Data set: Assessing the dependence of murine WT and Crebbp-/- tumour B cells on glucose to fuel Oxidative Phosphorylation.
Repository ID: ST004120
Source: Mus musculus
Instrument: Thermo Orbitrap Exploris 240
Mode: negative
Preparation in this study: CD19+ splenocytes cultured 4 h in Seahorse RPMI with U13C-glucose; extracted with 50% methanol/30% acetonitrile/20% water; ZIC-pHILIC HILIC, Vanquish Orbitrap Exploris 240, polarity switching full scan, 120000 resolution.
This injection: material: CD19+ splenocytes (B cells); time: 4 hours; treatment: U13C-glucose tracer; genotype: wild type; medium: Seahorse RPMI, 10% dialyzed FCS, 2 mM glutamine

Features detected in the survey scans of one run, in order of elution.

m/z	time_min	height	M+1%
231.088	1.59	8.4e4	-
257.103	1.59	7.7e4	-
211.098	1.59	7.5e4	-
138.086	1.59	7.5e4	-
169.060	1.59	6.5e4	-
196.062	1.59	6.5e4	-
451.254	1.59	6.3e4	-
193.051	1.59	6.2e4	-
212.093	1.59	5.3e4	-
394.170	1.61	6.8e5	26
73.030	1.61	6.5e5	-
183.088	1.61	5.2e5	-
205.064	1.61	3.8e5	-
184.080	1.61	3.3e5	-
389.154	1.61	3.3e5	-
183.089	1.61	3.1e5	-
187.061	1.61	2.9e5	-
157.051	1.61	2.4e5	-
372.126	1.61	2.2e5	-
91.040	1.61	2.2e5	-
183.091	1.61	1.7e5	-
229.072	1.61	1.6e5	-
353.188	1.61	1.3e5	-
282.098	1.61	1.3e5	-
183.116	1.61	1.2e5	-
522.201	1.61	1.1e5	-
329.124	1.61	1.0e5	-
240.124	1.61	9.6e4	-
277.108	1.61	8.0e4	-
216.088	1.61	6.3e4	-
134.047	1.61	5.4e4	-
172.062	1.61	5.2e4	-
142.051	1.61	4.7e4	-
184.062	1.62	4.6e5	-
140.072	1.62	3.2e5	-
244.119	1.62	2.9e5	-
215.056	1.62	2.2e5	-
188.093	1.62	1.3e5	-
165.058	1.62	1.2e5	-
605.258	1.62	1.0e5	-
119.035	1.62	8.8e4	-
245.057	1.62	7.9e4	-
174.077	1.62	7.6e4	-
192.103	1.62	4.5e4	-
519.202	1.62	4.5e4	-
90.971	1.64	1.4e5	-
88.040	1.64	9.9e4	-
166.059	1.64	7.9e4	-
164.035	1.64	7.3e4	-
102.038	1.64	7.3e4	-
266.038	1.64	5.9e4	-
499.375	1.64	5.5e4	-
87.020	1.64	5.4e4	-
172.993	1.64	4.8e4	-
111.045	1.64	4.6e4	-
268.060	1.64	4.5e4	-
102.056	1.65	2.3e5	-
527.406	1.65	8.0e4	-
184.109	1.65	6.5e4	-
175.061	1.65	5.6e4	-
358.142	1.65	5.4e4	-
402.193	1.65	4.9e4	-
137.036	1.65	4.1e4	-
160.062	1.65	3.6e4	-
421.168	1.67	1.9e5	-
79.957	1.67	1.2e5	-
147.030	1.67	1.0e5	-
239.067	1.67	4.5e4	-
350.095	1.67	4.3e4	-
127.015	1.67	3.6e4	-
632.256	1.68	1.8e5	27
106.041	1.68	1.6e5	-
308.058	1.68	1.4e5	-
167.054	1.68	9.0e4	-
240.022	1.68	6.5e4	-
100.004	1.68	6.3e4	-
356.101	1.68	5.3e4	-
127.051	1.68	4.7e4	-
137.024	1.68	3.4e4	-
96.970	1.70	2.9e5	-
380.186	1.70	9.2e4	-
223.075	1.70	3.7e4	-
125.036	1.70	3.5e4	-
147.045	1.70	3.2e4	-
165.058	1.71	9.7e4	-
519.145	1.71	4.3e4	-
140.035	1.71	3.8e4	-
443.150	1.71	3.5e4	-
102.020	1.71	3.3e4	-
133.051	1.73	1.3e5	-
869.573	1.73	3.3e4	-
161.046	1.74	2.0e5	-
94.993	1.74	6.0e4	-
195.051	1.74	5.6e4	-
111.020	1.74	4.8e4	-
268.071	1.74	4.7e4	-
527.133	1.76	7.8e4	-
82.961	1.76	7.6e4	-
395.090	1.76	7.5e4	-
141.056	1.76	3.4e4	-
206.047	1.77	6.1e5	-
118.051	1.77	1.2e5	-
83.014	1.77	4.7e4	-
286.014	1.77	4.2e4	-
327.985	1.77	3.5e4	-
165.058	1.79	9.9e4	-
156.943	1.79	3.9e4	-
250.037	1.81	2.4e5	-
272.019	1.81	1.4e5	-
505.151	1.81	5.8e4	-
169.054	1.81	4.3e4	-
355.098	1.82	3.4e5	-
100.986	1.82	1.3e5	-
92.022	1.82	8.4e4	-
305.994	1.82	7.0e4	-
191.035	1.82	6.9e4	-
379.138	1.82	6.9e4	-
343.063	1.82	4.9e4	-
654.238	1.82	4.3e4	-
610.212	1.82	3.7e4	-
253.086	1.82	3.4e4	-
738.220	1.82	3.4e4	-
266.011	1.84	4.0e4	-
378.146	1.85	1.1e5	-
122.968	1.85	7.3e4	-
124.040	1.85	5.3e4	-
184.968	1.85	3.5e4	-
208.043	1.85	3.2e4	-
611.115	1.85	3.2e4	-
170.997	1.87	6.8e5	-
162.960	1.87	5.6e4	-
399.124	1.88	7.0e4	-
301.023	1.88	3.2e4	-
93.001	1.90	1.2e5	-
179.056	1.90	4.9e4	-
93.019	1.90	4.4e4	-
393.278	1.90	4.1e4	-
556.326	1.91	3.4e5	26
165.058	1.91	1.0e5	-
269.103	1.91	3.8e4	-
239.093	1.93	3.2e4	-
154.041	1.94	3.5e5	-
103.999	1.94	2.9e5	-
71.014	1.94	1.5e5	-
461.062	1.94	3.8e4	-
290.029	1.96	1.5e5	-
377.983	1.96	4.0e4	-
149.001	1.96	4.0e4	-
485.069	1.96	3.5e4	-
106.041	1.97	3.4e5	-
357.047	1.97	1.8e5	-
83.025	1.97	8.9e4	-
91.030	1.97	6.6e4	-
97.041	1.97	6.1e4	-
93.019	1.97	6.0e4	-
357.094	1.97	3.7e4	-
220.062	1.99	1.3e5	-
109.041	1.99	1.0e5	-
222.021	1.99	4.4e4	-
281.151	1.99	4.3e4	-
182.964	2.00	3.7e5	-
154.041	2.00	3.6e5	-
787.532	2.00	4.7e4	-
166.061	2.00	4.1e4	-
172.958	2.02	2.1e5	-
183.079	2.02	1.9e5	-
76.988	2.02	7.0e4	-
311.223	2.02	3.8e4	-
71.014	2.03	1.7e5	-
165.058	2.03	1.1e5	-
168.082	2.03	5.5e4	-
154.947	2.03	4.6e4	-
121.041	2.03	4.1e4	-
270.216	2.03	3.3e4	-
90.046	2.03	3.2e4	-
149.108	2.05	5.7e5	-
170.997	2.05	5.2e5	-
136.096	2.07	1.7e5	-
74.999	2.07	1.2e5	-
239.023	2.07	3.7e4	-
73.017	2.07	3.3e4	-
98.949	2.08	5.7e5	-
182.964	2.08	4.2e5	-
312.011	2.08	1.5e5	-
75.018	2.08	9.8e4	-
188.939	2.08	4.9e4	-
603.120	2.08	3.8e4	-
73.030	2.10	4.4e5	-
115.004	2.10	3.9e5	-
77.013	2.11	5.5e5	-
103.999	2.11	2.8e5	-
166.051	2.11	6.4e4	-
448.179	2.11	4.3e4	-
288.058	2.11	4.1e4	-
154.041	2.13	3.7e5	-
153.072	2.13	3.5e4	-
182.964	2.14	4.3e5	-
220.179	2.14	5.1e4	-
162.960	2.14	5.0e4	-
194.906	2.16	1.0e5	-
90.042	2.16	3.6e4	-
811.532	2.17	3.7e4	-
106.041	2.19	9.4e4	-
491.991	2.19	5.4e4	-
108.996	2.21	2.3e5	-
432.024	2.21	4.7e4	-
414.014	2.21	3.2e4	-
320.896	2.22	4.5e4	-
232.925	2.22	3.4e4	-
82.043	2.22	3.2e4	-
220.936	2.24	8.1e4	-
98.025	2.25	4.3e5	-
226.929	2.25	4.0e4	-
129.019	2.27	4.5e5	-
100.946	2.27	3.3e5	-
108.996	2.28	2.6e5	-
166.051	2.28	5.0e4	-
336.898	2.28	4.8e4	-
154.041	2.30	4.3e5	-
258.921	2.30	1.0e5	-
786.529	2.30	8.0e4	-
185.112	2.30	4.6e4	-
94.066	2.31	4.1e5	-
165.021	2.31	1.5e5	-
75.012	2.31	6.3e4	-
116.007	2.31	3.6e4	-
762.508	2.31	3.3e4	-
410.042	2.33	1.2e5	-
283.228	2.33	4.4e4	-
129.019	2.35	5.8e5	-
470.009	2.35	6.6e4	-
171.103	2.36	2.0e5	-
199.000	2.36	1.7e5	-
298.914	2.36	6.5e4	-
267.233	2.36	5.6e4	-
76.988	2.36	4.7e4	-
282.252	2.38	1.2e5	-
301.072	2.38	3.8e4	-
182.964	2.39	4.1e5	-
189.132	2.39	8.2e4	-
82.043	2.39	5.8e4	-
279.233	2.39	5.3e4	-
91.022	2.41	6.0e5	-
171.139	2.41	2.8e5	13
165.058	2.41	1.3e5	-
299.202	2.41	8.0e4	-
211.170	2.41	5.6e4	-
239.202	2.41	4.8e4	-
135.096	2.41	4.7e4	-
182.072	2.41	3.6e4	-
269.249	2.42	5.8e5	17
175.002	2.42	1.2e5	-
297.280	2.42	7.3e4	-
145.004	2.42	4.4e4	-
215.165	2.42	4.1e4	-
325.311	2.42	3.7e4	-
180.078	2.42	3.5e4	-
226.036	2.42	3.5e4	-
154.051	2.42	3.4e4	-
301.023	2.42	3.2e4	-
281.249	2.44	6.7e5	-
135.971	2.44	5.9e5	-
94.066	2.44	5.8e5	6
241.217	2.44	5.0e5	18
185.155	2.44	2.7e5	13
213.186	2.44	2.6e5	17
199.170	2.44	2.4e5	-
185.118	2.44	2.1e5	-
143.108	2.44	2.0e5	-
199.134	2.44	1.5e5	-
213.150	2.44	1.3e5	-
225.186	2.44	1.0e5	-
227.165	2.44	9.5e4	-
177.092	2.44	9.1e4	-
392.031	2.44	5.9e4	-
159.007	2.44	5.6e4	-
155.108	2.44	5.3e4	-
197.118	2.44	3.8e4	-
288.058	2.44	3.5e4	-
251.140	2.44	3.2e4	-
285.207	2.44	3.2e4	-
129.092	2.45	3.0e5	-
196.025	2.45	2.3e5	-
141.092	2.45	2.0e5	-
165.021	2.45	1.7e5	-
137.024	2.45	1.1e5	-
241.181	2.45	7.4e4	-
301.217	2.45	7.1e4	-
444.199	2.45	5.6e4	-
147.093	2.45	4.8e4	-
160.077	2.45	3.9e4	-
309.280	2.45	3.8e4	-
295.264	2.45	3.3e4	-
189.140	2.47	2.1e5	14
133.077	2.47	1.4e5	-
108.082	2.47	9.7e4	-
183.139	2.47	9.0e4	-
203.155	2.47	7.8e4	-
255.197	2.47	6.2e4	-
199.007	2.47	6.0e4	-
273.076	2.47	5.6e4	-
255.160	2.47	5.5e4	-
235.170	2.47	4.5e4	-
271.192	2.47	4.3e4	-
287.008	2.47	3.5e4	-
115.030	2.48	3.8e5	10
105.046	2.48	5.9e4	-
191.119	2.48	5.7e4	-
228.205	2.48	5.4e4	-
163.088	2.48	5.1e4	-
277.145	2.48	5.0e4	-
225.044	2.48	4.2e4	-
213.015	2.48	4.1e4	-
211.134	2.48	3.5e4	-
186.122	2.48	3.2e4	-
293.176	2.50	1.3e5	-
165.058	2.50	1.2e5	-
235.121	2.50	9.7e4	-
197.958	2.50	7.2e4	-
281.151	2.50	5.5e4	-
797.565	2.50	4.6e4	-
169.054	2.50	4.2e4	-
275.935	2.50	3.3e4	-
137.967	2.50	3.2e4	-
276.932	2.51	1.0e5	-
175.124	2.51	8.7e4	-
247.137	2.51	7.3e4	-
130.023	2.51	5.0e4	-
283.192	2.51	4.0e4	-
358.130	2.51	3.7e4	-
247.022	2.51	3.7e4	-
95.986	2.51	3.4e4	-
253.086	2.51	3.3e4	-
198.954	2.53	2.5e5	-
269.103	2.53	1.8e5	-
83.025	2.53	1.2e5	-
106.041	2.53	1.2e5	-
210.114	2.53	1.0e5	-
80.012	2.53	7.6e4	-
340.203	2.53	7.5e4	-
149.072	2.53	4.8e4	-
868.570	2.53	4.8e4	-
141.029	2.53	4.7e4	-
295.228	2.53	3.6e4	-
195.997	2.53	3.5e4	-
272.093	2.53	3.5e4	-
152.072	2.55	1.1e5	-
275.093	2.55	7.5e4	-
795.558	2.55	6.1e4	-
226.181	2.55	3.3e4	-
199.954	2.55	3.3e4	-
171.012	2.56	3.9e5	-
873.671	2.56	3.1e5	47
154.087	2.56	2.4e5	-
214.135	2.56	2.4e5	-
112.986	2.56	2.3e5	-
328.155	2.56	1.6e5	-
116.929	2.56	1.5e5	-
194.119	2.56	1.1e5	-
461.160	2.56	1.0e5	-
162.031	2.56	9.6e4	-
332.065	2.56	8.1e4	-
261.113	2.56	7.6e4	-
330.171	2.56	7.1e4	-
138.988	2.56	6.2e4	-
82.043	2.56	5.4e4	-
723.516	2.56	4.1e4	-
107.050	2.56	4.0e4	-
257.176	2.56	3.7e4	-
764.524	2.56	3.5e4	-
325.184	2.58	5.6e5	21
763.561	2.58	4.1e5	43
871.655	2.58	1.7e5	41
342.135	2.58	1.4e5	-
219.114	2.58	1.3e5	-
165.058	2.58	1.1e5	-
79.957	2.58	9.8e4	-
167.054	2.58	9.6e4	-
448.212	2.58	8.4e4	-
418.187	2.58	7.9e4	-
162.982	2.58	7.8e4	-
240.927	2.58	5.7e4	-
210.077	2.58	5.6e4	-
246.057	2.58	5.3e4	-
201.150	2.58	4.3e4	-
365.088	2.58	4.2e4	-
848.601	2.58	3.4e4	-
311.169	2.59	6.9e5	18
381.203	2.59	6.8e5	23
115.004	2.59	6.3e5	-
154.041	2.59	5.9e5	10
386.182	2.59	4.5e5	27
689.418	2.59	3.9e5	-
227.092	2.59	3.6e5	15
241.072	2.59	3.4e5	-
339.200	2.59	3.0e5	-
179.989	2.59	2.7e5	-
223.061	2.59	2.5e5	-
297.153	2.59	2.3e5	-
248.080	2.59	2.3e5	-
